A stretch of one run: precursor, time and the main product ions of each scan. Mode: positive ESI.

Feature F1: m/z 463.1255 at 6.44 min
299.0498 999
225.0251 974
223.0456 582
281.0379 376
300.0499 266
226.0259 183
207.0123 170
301.0471 162
282.0381 149
284.9961 123

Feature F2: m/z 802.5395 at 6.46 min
184.0518 999
619.4683 254
743.4628 200
802.5393 187
146.9560 155
620.4745 124
744.4695 77
597.4857 42
185.0539 41
313.2628 32

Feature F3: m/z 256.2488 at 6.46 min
256.2484 999
88.0409 145
102.0601 113
116.0757 81
144.1092 49

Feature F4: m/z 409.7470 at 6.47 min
341.1678 999
342.1712 269
162.9919 133
359.1794 112
313.1955 61
124.9728 45
86.0624 43
184.0489 40
343.1805 40
331.2054 35

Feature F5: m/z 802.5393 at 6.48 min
184.0518 999
619.4702 296
802.5371 234
146.9565 213
743.4652 204
620.4739 134
744.4688 95
185.0546 57
597.4846 50
745.4731 37

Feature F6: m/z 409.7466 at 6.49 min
341.1687 999
342.1725 204
359.1784 153
331.2042 91
184.0498 60
162.9912 51
86.0632 44
124.9706 35
349.2144 26
295.1824 24

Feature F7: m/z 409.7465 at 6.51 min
341.1692 999
342.1724 187
359.1788 165
162.9907 105
331.2022 93
124.9723 92
86.0610 65
332.2084 50
313.1937 46
343.1766 45

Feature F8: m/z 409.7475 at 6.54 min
341.1682 999
342.1715 231
359.1811 126
162.9909 92
124.9713 72
343.1754 69
184.0517 55
86.0628 54
331.2063 52
295.1812 38

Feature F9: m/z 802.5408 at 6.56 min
184.0519 999
619.4707 375
802.5391 289
743.4658 221
146.9563 218
620.4748 190
744.4695 107
597.4861 71
86.0632 47
621.4752 41

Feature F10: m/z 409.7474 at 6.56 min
341.1689 999
342.1746 231
359.1783 140
162.9918 93
331.2075 80
184.0512 64
124.9732 49
360.1800 38
86.0626 35
343.1820 32

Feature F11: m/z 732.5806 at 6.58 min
184.0517 999
732.5804 716
185.0555 93
730.5468 68
236.1331 43
474.3756 42
446.3422 36
494.3477 21

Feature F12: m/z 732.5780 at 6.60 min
184.0523 999
732.5793 728
730.5380 64
185.0551 63
446.3430 28
522.3762 24
474.3704 23

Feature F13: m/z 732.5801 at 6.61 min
184.0522 999
732.5801 740
185.0543 77
730.5528 58
124.9726 37
236.1333 33
446.3410 33
428.3316 24
494.3485 24

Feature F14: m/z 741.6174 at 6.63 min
741.6183 999
184.0519 766
380.3076 413
194.9824 218
299.0499 129
381.3157 96
116.0419 83
439.3843 78
149.0187 47
355.0601 44

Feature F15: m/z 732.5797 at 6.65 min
184.0515 999
732.5804 823
185.0544 75
730.5547 74
474.3777 42
236.1329 35
522.3704 23
494.3427 20

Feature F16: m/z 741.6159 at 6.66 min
741.6183 999
184.0525 570
380.3089 396
194.9821 245
381.3148 130
116.0409 124
299.0484 122
439.3895 89
265.2369 64
415.0288 63

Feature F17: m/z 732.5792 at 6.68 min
184.0515 999
732.5784 781
730.5457 69
474.3692 50
236.1344 42
185.0556 41
446.3402 30
522.3764 24

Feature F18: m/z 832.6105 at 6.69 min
184.0519 999
832.6136 394
830.5726 74
185.0540 72
646.4910 49
829.5535 32
770.4792 31
146.9573 29
86.0631 23

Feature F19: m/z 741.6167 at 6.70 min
741.6180 999
184.0512 443
380.3082 402
194.9824 115
381.3126 112
116.0415 96
299.0478 80
439.3910 66
359.0200 62
549.4819 42

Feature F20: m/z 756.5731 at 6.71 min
184.0516 999
756.5798 342
185.0551 94
754.5541 51
753.5567 35
86.0621 33
124.9715 31
146.9554 24

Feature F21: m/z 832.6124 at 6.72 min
184.0516 999
832.6123 485
830.5674 79
185.0551 52
829.5605 32
646.4880 29
146.9560 28

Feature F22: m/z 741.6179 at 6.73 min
741.6171 999
380.3069 424
184.0521 373
194.9815 269
381.3084 135
439.3839 87
116.0406 70
299.0491 58
149.0198 48
359.0208 44

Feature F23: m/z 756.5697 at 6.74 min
184.0522 999
756.5790 371
185.0549 99
754.5533 41
186.0558 41
651.5016 27
753.6138 24
753.5616 23
652.5017 22
668.5024 21

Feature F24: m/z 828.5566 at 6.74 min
184.0518 999
645.4844 151
828.5557 107
769.4824 78
146.9559 77
825.6090 68
646.4921 64
185.0555 51
770.4839 37
104.0763 37

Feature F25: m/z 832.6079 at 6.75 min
184.0518 999
832.6127 404
830.5754 82
185.0561 58
146.9563 46
646.4849 40
829.5549 35
124.9724 20

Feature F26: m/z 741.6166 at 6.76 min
741.6193 999
184.0526 564
380.3078 344
194.9813 176
439.3844 123
299.0488 90
381.3119 85
116.0404 54
124.9728 50
149.0212 49

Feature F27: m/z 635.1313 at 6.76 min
635.1320 999
633.1492 637
115.0571 99
633.4404 96
548.2339 57
552.2490 53
269.0590 52
425.1186 51
494.4897 50
252.2213 49

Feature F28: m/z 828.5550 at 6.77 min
184.0517 999
828.5570 141
645.4847 134
146.9566 103
769.4777 77
646.4938 70
825.6123 61
185.0550 41
104.0758 34
824.6068 32

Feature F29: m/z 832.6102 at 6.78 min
184.0514 999
832.6148 448
830.5723 62
185.0542 61
646.4872 46
829.5556 36
146.9563 34
86.0616 28
770.4860 25
647.4906 23

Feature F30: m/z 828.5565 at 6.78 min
184.0518 999
645.4856 150
828.5563 124
146.9558 97
769.4810 86
646.4878 66
185.0549 58
770.4837 56
825.6075 49
623.4987 29

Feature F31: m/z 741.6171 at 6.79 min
741.6160 999
184.0523 409
380.3106 381
439.3821 104
194.9827 92
381.3120 82
116.0417 63
299.0501 53
739.5832 40
300.0487 35

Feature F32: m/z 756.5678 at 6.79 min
184.0517 999
185.0553 86
754.5557 30
446.3432 28
753.5342 23
651.4994 22
753.5786 22

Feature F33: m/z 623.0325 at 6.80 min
623.0316 999
540.0044 837
477.9849 338
558.0148 267
393.9631 188
455.9835 180
475.9888 166
413.9697 139
415.9662 125
331.9426 109

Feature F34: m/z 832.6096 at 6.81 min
184.0513 999
832.6118 528
646.4880 77
830.5729 74
829.5564 59
185.0535 50
146.9568 45
770.4893 32
645.4896 27
647.4958 26

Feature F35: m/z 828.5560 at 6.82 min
184.0514 999
645.4854 198
828.5563 154
146.9557 109
769.4810 93
646.4888 71
185.0565 69
770.4832 50
825.6144 44
623.5028 42

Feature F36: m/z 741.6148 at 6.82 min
741.6180 999
184.0515 582
380.3071 463
194.9822 228
439.3852 113
299.0465 89
381.3098 70
116.0407 58
225.0289 49
167.0320 46

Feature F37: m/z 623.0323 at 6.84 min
623.0315 999
540.0041 865
477.9852 320
558.0150 275
475.9884 208
393.9628 179
455.9815 154
415.9651 131
413.9703 121
541.0051 96

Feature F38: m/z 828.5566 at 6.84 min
184.0515 999
645.4846 165
828.5535 142
146.9571 128
769.4781 124
646.4920 114
770.4860 56
825.6145 47
185.0561 46
623.5023 32

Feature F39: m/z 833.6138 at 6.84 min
184.0517 999
833.6174 295
830.5734 84
185.0554 56
831.5804 40
647.4944 29
124.9721 20

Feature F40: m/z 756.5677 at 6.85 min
184.0520 999
185.0551 81
86.0627 28
754.5527 28

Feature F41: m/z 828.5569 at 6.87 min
184.0521 999
645.4866 236
828.5557 221
146.9567 168
769.4817 144
646.4878 130
770.4836 77
185.0556 55
825.6049 54
623.5089 47

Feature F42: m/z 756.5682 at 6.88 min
184.0519 999
756.5787 176
185.0556 63
754.5504 28
694.4604 26
124.9712 25

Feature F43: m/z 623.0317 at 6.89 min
623.0317 999
540.0046 830
477.9861 291
558.0153 266
393.9629 150
475.9893 143
455.9831 130
413.9702 118
415.9663 111
331.9431 88

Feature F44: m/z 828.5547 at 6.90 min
184.0518 999
645.4843 332
828.5546 237
769.4822 205
146.9560 157
646.4901 128
770.4859 106
185.0548 76
623.5016 71
825.6140 62

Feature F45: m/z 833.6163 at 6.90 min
184.0519 999
833.6166 289
830.5718 73
185.0565 63
831.5739 47
646.4890 32
146.9558 29
647.4925 27
124.9718 26
771.4833 23

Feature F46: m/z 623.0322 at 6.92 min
623.0308 999
540.0040 891
477.9846 340
558.0148 266
393.9626 181
475.9887 178
455.9819 171
415.9648 128
413.9691 100
541.0073 97

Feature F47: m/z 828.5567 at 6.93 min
184.0514 999
645.4851 349
828.5561 307
769.4786 211
146.9565 190
646.4895 182
770.4814 127
185.0548 74
825.6103 65
86.0629 62

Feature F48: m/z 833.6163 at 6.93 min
184.0518 999
833.6137 346
185.0551 74
830.5692 72
831.5732 41
647.4913 37
146.9572 37
86.0628 32
124.9709 23
522.3757 22

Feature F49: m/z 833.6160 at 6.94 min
184.0520 999
833.6153 313
185.0558 70
830.5634 68
831.5695 41
647.4947 35
771.4825 35
86.0627 34
146.9546 26
646.4883 22

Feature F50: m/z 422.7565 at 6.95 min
341.1682 999
342.1713 185
184.0508 121
162.9904 102
339.2069 98
359.1812 86
321.1959 79
357.2253 78
181.0048 60
345.1712 56

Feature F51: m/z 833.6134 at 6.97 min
184.0518 999
833.6161 356
830.5786 103
185.0551 88
647.4927 45
831.5811 43
146.9562 43
646.4860 35
771.4846 22

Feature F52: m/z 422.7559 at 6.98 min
341.1685 999
342.1739 305
359.1783 269
339.2151 226
184.0528 213
162.9933 174
124.9707 106
86.0641 95
361.1953 74
343.1768 66

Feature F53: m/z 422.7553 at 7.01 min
341.1685 999
342.1721 292
339.2072 156
162.9928 139
359.1779 137
357.2209 109
147.0908 91
124.9725 72
343.1723 51
161.1054 45

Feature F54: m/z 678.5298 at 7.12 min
591.4594 999
678.5288 345
592.4629 334
604.4883 146
184.0511 123
472.3600 100
605.4959 95
363.2386 58
593.4624 56
341.1698 44

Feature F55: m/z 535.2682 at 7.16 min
535.2679 999
507.2730 104
435.2486 53
355.0608 51
447.2139 47
284.9965 37
508.2769 33
506.2277 30
299.0487 29
223.0453 28

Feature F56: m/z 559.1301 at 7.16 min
559.1292 999
557.2515 53
357.0573 21
224.0451 13
225.0438 11
301.0445 10
223.0477 8
283.0348 8
358.0595 7
356.0626 7

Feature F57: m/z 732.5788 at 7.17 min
732.5803 999
184.0516 741
474.3743 99
730.5494 76
236.1320 74
185.0542 61
446.3457 50
494.3425 42
475.3792 38
522.3769 31

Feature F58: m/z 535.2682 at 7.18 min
535.2681 999
507.2724 120
355.0608 71
435.2475 62
447.2127 60
508.2753 51
284.9967 49
299.0497 35
223.0459 34
225.0251 33

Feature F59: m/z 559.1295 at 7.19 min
559.1295 999
557.2510 31
225.0379 17
301.0474 15
357.0590 14
227.0267 12
223.0471 11
224.0450 10
299.0488 8
356.0671 8

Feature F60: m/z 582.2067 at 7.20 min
549.2517 999
550.2534 843
537.3044 349
579.2184 293
355.0575 287
521.2518 287
558.0137 287
225.0236 279
553.2806 262
300.0486 234

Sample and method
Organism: Cyanobacteria
Mass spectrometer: maXis
Study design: Cyanobacteria crude extracts and solid-phase extraction (SPE) fractions were analysed by LC-MS/MS for molecular networking. The runs include extracts, fractions, pooled QC and methanol blanks, with no designed comparison between conditions.
Method: C18 reversed phase, ESI, maXis Q-TOF
Title: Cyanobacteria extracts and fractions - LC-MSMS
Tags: Cyanobacteria
Repository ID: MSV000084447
